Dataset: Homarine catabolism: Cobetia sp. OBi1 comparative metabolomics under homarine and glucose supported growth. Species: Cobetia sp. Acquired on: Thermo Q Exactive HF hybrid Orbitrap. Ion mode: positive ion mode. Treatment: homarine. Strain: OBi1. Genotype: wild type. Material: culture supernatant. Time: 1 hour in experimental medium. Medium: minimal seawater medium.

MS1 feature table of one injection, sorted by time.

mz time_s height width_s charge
231.077 471 2.6e4 19 -
160.097 471 2.6e4 16 -
60.058 472 1.7e5 56 -
168.066 472 1.5e5 17 -
94.029 472 8.9e4 10 -
136.022 472 5.5e4 20 -
144.066 472 5.0e4 17 -
94.546 472 4.8e4 33 -
227.878 472 4.7e4 20 -
291.113 472 4.6e4 13 -
233.056 472 4.4e4 12 -
114.111 472 3.6e4 38 -
215.088 472 3.6e4 17 -
157.069 472 3.3e4 10 -
158.081 472 3.2e4 36 -
217.061 473 1.2e5 9 -
141.066 473 9.4e4 7 -
446.215 473 7.6e4 9 -
162.076 473 6.3e4 10 -
428.207 473 6.2e4 21 -
126.067 473 6.2e4 117 -
360.146 473 5.6e4 78 -
536.166 473 4.9e4 7 -
224.092 473 4.8e4 12 -
109.040 473 4.5e4 13 -
232.028 473 4.1e4 10 -
202.108 473 3.9e4 7 -
234.186 473 3.6e4 55 -
288.290 473 3.5e4 71 -
218.970 473 3.4e4 12 -
340.268 473 3.3e4 103 -
143.082 473 2.4e4 8 -
246.243 473 2.2e4 20 -
78.035 473 2.2e4 7 -
457.055 473 2.2e4 7 -
220.134 474 6.4e4 80 -
432.239 474 5.3e4 31 -
123.056 474 5.0e4 19 -
200.071 474 4.5e4 16 -
127.062 474 3.6e4 30 -
460.270 474 3.4e4 31 -
206.056 474 2.7e4 8 -
89.035 474 2.5e4 22 -
99.056 475 8.1e4 170 -
105.045 475 5.5e4 10 -
227.049 475 4.8e4 9 -
227.882 475 3.5e4 7 -
279.029 475 2.7e4 9 -
320.055 476 5.5e4 15 -
338.057 476 3.7e4 45 -
149.071 476 3.3e4 12 -
148.087 476 3.1e4 126 -
238.071 476 2.8e4 4 -
121.029 476 2.4e4 7 -
89.108 477 9.6e4 120 -
148.097 477 6.5e4 12 -
126.055 477 5.9e4 19 -
258.077 477 5.3e4 11 -
112.051 478 4.8e4 59 -
133.064 478 3.4e4 12 -
241.060 478 3.0e4 18 -
182.045 478 2.8e4 12 -
172.153 478 2.7e4 8 -
166.087 478 2.1e4 15 -
162.113 479 9.0e4 16 -
132.066 479 5.2e4 13 -
314.147 479 3.0e4 7 -
211.108 479 2.9e4 20 -
84.045 479 2.6e4 16 -
122.060 479 2.5e4 21 -
188.128 479 2.4e4 14 -
75.101 480 1.9e5 71 -
112.096 480 2.3e4 21 -
147.081 480 2.3e4 20 -
212.212 480 2.2e4 8 -
137.108 480 2.2e4 5 -
140.107 480 2.2e4 17 -
184.061 481 1.7e5 11 -
383.400 481 7.5e4 78 -
113.043 481 3.8e4 17 -
141.114 481 3.7e4 44 -
202.217 481 2.4e4 8 -
114.055 481 6.4e4 16 -
151.050 481 2.6e4 7 -
134.072 481 2.3e4 17 -
93.045 482 5.8e4 53 -
259.072 482 3.9e4 15 -
178.987 482 3.4e4 47 -
355.935 482 2.5e4 24 -
272.096 482 2.3e4 11 -
164.046 483 1.1e5 15 -
238.108 483 6.0e4 17 -
182.064 483 3.1e4 16 -
172.097 483 2.7e4 37 -
103.087 484 3.8e4 53 -
536.166 484 2.3e4 17 -
199.105 485 1.9e5 15 -
250.051 485 5.9e4 24 -
121.040 485 5.4e4 14 -
209.013 485 2.3e4 27 -
499.172 486 9.4e4 28 -
159.077 486 8.5e4 21 -
141.066 486 8.0e4 12 -
175.108 486 5.7e4 13 -
163.098 486 2.7e4 30 -
355.369 486 2.3e4 7 -
126.103 486 2.1e4 8 -
230.093 486 2.0e4 12 -
166.050 487 2.0e5 12 -
207.041 487 4.3e4 12 -
157.098 487 3.7e4 46 -
159.149 487 2.8e4 13 -
133.063 487 2.6e4 8 -
235.081 487 2.6e4 10 -
227.212 487 2.3e4 18 -
87.064 487 2.1e4 7 -
283.058 487 2.0e4 10 -
169.061 488 3.4e4 20 -
131.045 488 2.8e4 13 -
233.112 488 2.5e4 16 -
437.044 488 2.2e4 17 -
334.311 488 2.0e4 4 -
137.071 489 3.1e4 61 -
132.077 489 2.6e4 11 -
105.045 490 8.1e4 21 -
195.077 490 3.0e4 12 -
205.061 490 2.9e4 35 -
195.122 490 2.8e4 54 -
167.054 490 2.4e4 6 -
399.109 490 2.3e4 10 -
111.067 491 2.1e5 86 -
185.069 491 1.4e5 11 -
117.066 491 3.4e4 46 -
109.102 491 2.7e4 64 -
145.986 491 2.6e4 40 -
231.077 491 2.4e4 16 -
340.084 491 2.4e4 9 -
371.327 491 2.3e4 52 -
95.063 491 2.3e4 26 -
294.207 491 2.2e4 8 -
166.059 491 2.2e4 18 -
361.184 491 2.1e4 6 -
285.201 491 2.1e4 10 -
124.898 491 2.0e4 10 -
156.158 492 4.9e4 31 -
226.108 492 2.7e4 21 -
501.171 492 2.6e4 16 -
384.403 492 2.1e4 19 -
184.072 492 2.1e4 8 -
148.112 492 2.1e4 19 -
268.118 492 2.0e4 9 -
172.116 493 9.9e4 113 -
63.064 493 2.8e4 23 -
160.097 493 2.8e4 14 -
108.045 493 2.7e4 12 -
299.044 493 2.4e4 10 -
227.981 494 5.8e4 14 -
362.984 494 2.4e4 9 -
126.896 494 2.3e4 8 -
197.040 494 6.5e4 15 -
134.081 494 4.5e4 12 -
224.100 494 4.1e4 38 -
228.233 494 3.2e4 12 -
111.040 494 2.9e4 26 -
206.045 494 2.8e4 12 -
305.108 494 2.6e4 9 -
186.186 494 2.5e4 21 -
150.113 494 2.2e4 7 -
147.113 494 2.2e4 9 -
97.065 494 2.2e4 18 -
247.166 494 2.1e4 15 -
231.052 495 1.2e5 16 -
468.148 495 6.6e4 15 -
375.098 495 3.5e4 10 -
120.066 495 3.2e4 13 -
217.108 495 2.3e4 14 -
222.113 496 3.2e4 19 -
289.176 496 2.8e4 30 -
131.082 496 2.7e4 18 -
144.102 496 2.6e4 6 -
140.059 496 2.6e4 54 -
216.096 496 2.1e4 16 -
304.105 497 1.5e5 16 -
232.044 497 4.5e4 15 -
178.108 497 3.5e4 12 -
273.254 497 2.6e4 11 -
375.157 497 2.1e4 12 -
111.056 498 1.8e5 32 -
199.038 498 6.8e4 15 -
141.139 498 3.7e4 41 -
154.017 498 3.5e4 13 -
364.982 498 2.7e4 13 -
103.051 498 2.3e4 14 -
129.077 498 2.3e4 51 -
256.166 498 2.1e4 7 -
329.280 499 5.4e4 70 -
94.547 499 4.0e4 9 -
128.082 499 2.9e4 30 -
147.055 499 2.5e4 32 -
132.077 499 2.0e4 16 -
